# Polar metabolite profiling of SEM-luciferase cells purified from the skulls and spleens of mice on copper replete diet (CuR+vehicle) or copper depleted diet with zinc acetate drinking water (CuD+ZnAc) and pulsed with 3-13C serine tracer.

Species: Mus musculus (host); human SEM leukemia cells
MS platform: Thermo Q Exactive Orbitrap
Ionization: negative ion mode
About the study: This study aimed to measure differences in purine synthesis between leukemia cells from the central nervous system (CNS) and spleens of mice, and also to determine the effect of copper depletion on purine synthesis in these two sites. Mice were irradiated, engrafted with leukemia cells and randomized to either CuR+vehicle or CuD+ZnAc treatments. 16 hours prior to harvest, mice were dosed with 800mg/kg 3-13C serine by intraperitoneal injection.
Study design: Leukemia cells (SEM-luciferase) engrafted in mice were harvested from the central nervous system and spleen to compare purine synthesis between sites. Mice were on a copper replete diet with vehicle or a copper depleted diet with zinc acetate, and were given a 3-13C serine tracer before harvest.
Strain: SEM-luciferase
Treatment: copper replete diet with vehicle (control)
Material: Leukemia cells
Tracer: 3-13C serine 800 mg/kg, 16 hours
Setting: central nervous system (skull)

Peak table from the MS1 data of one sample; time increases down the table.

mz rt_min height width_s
108.046 10.40 1.8e5 14
278.057 10.40 1.7e5 10
197.978 10.42 1.3e6 29
184.002 10.42 7.1e5 13
180.031 10.42 2.7e5 26
115.077 10.42 2.6e5 37
380.038 10.44 4.7e5 31
438.984 10.44 2.5e5 9
197.984 10.46 2.5e6 9
587.033 10.46 1.1e6 11
735.985 10.46 1.0e6 11
453.022 10.46 7.2e5 11
626.940 10.46 6.1e5 13
154.004 10.46 4.9e5 7
137.025 10.46 3.7e5 40
333.020 10.46 3.5e5 99
135.073 10.46 3.1e5 13
294.180 10.46 2.4e5 18
107.996 10.46 2.0e5 14
144.067 10.46 1.6e5 8
456.994 10.48 1.5e6 15
522.044 10.48 7.0e5 15
367.488 10.48 5.2e5 15
312.465 10.48 4.5e5 18
91.022 10.48 2.5e5 32
170.958 10.50 1.1e6 20
933.023 10.50 3.4e5 11
282.523 10.52 2.2e6 15
603.968 10.52 1.8e6 17
392.905 10.52 1.6e6 15
281.464 10.52 9.9e5 15
189.052 10.52 9.0e5 15
602.989 10.52 7.5e5 33
533.207 10.52 6.8e5 20
195.052 10.52 6.3e5 17
587.982 10.52 5.8e5 15
282.463 10.52 5.4e5 14
732.053 10.52 5.0e5 9
565.963 10.52 4.5e5 17
771.478 10.52 4.1e5 6
198.005 10.52 4.0e5 10
627.937 10.52 3.1e5 10
476.992 10.52 2.9e5 9
130.999 10.52 2.1e5 7
379.034 10.53 3.2e6 37
252.491 10.53 2.2e6 16
546.504 10.53 1.7e6 9
570.967 10.53 1.0e6 11
368.010 10.53 9.7e5 15
469.972 10.53 6.9e5 13
568.058 10.53 6.6e5 13
770.477 10.53 6.5e5 9
668.980 10.53 6.1e5 16
519.192 10.53 5.7e5 15
689.060 10.53 5.0e5 16
547.223 10.53 4.0e5 18
532.449 10.53 3.9e5 10
311.063 10.53 3.2e5 23
277.944 10.53 2.7e5 16
264.474 10.55 3.1e6 14
284.979 10.55 2.4e6 13
289.116 10.55 1.8e6 11
625.938 10.55 1.5e6 14
545.970 10.55 1.1e6 16
157.015 10.55 9.1e5 99
378.038 10.55 8.6e5 35
243.015 10.55 8.5e5 14
286.479 10.55 5.1e5 16
549.940 10.55 5.0e5 17
126.500 10.55 5.0e5 15
445.006 10.55 4.3e5 15
153.020 10.55 4.1e5 18
394.903 10.55 3.8e5 13
104.036 10.55 3.2e5 51
558.914 10.55 2.8e5 15
317.053 10.55 2.7e5 9
744.988 10.55 2.6e5 14
136.054 10.55 2.5e5 75
366.972 10.55 1.9e5 11
527.974 10.57 2.2e6 22
909.997 10.57 2.0e6 10
869.054 10.57 1.8e6 10
158.926 10.57 1.7e6 15
417.023 10.57 1.2e6 13
135.051 10.57 1.1e6 62
396.043 10.57 5.6e5 14
543.945 10.57 5.5e5 16
278.953 10.57 5.5e5 8
365.521 10.57 4.3e5 16
109.041 10.57 4.2e5 11
357.971 10.57 4.0e5 10
158.922 10.57 3.5e5 17
393.907 10.57 3.4e5 13
399.043 10.57 2.5e5 25
144.997 10.57 2.4e5 8
346.057 10.59 2.9e6 26
362.043 10.59 2.0e6 17
465.478 10.59 1.2e6 11
364.058 10.59 8.2e5 15
528.462 10.59 6.2e5 11
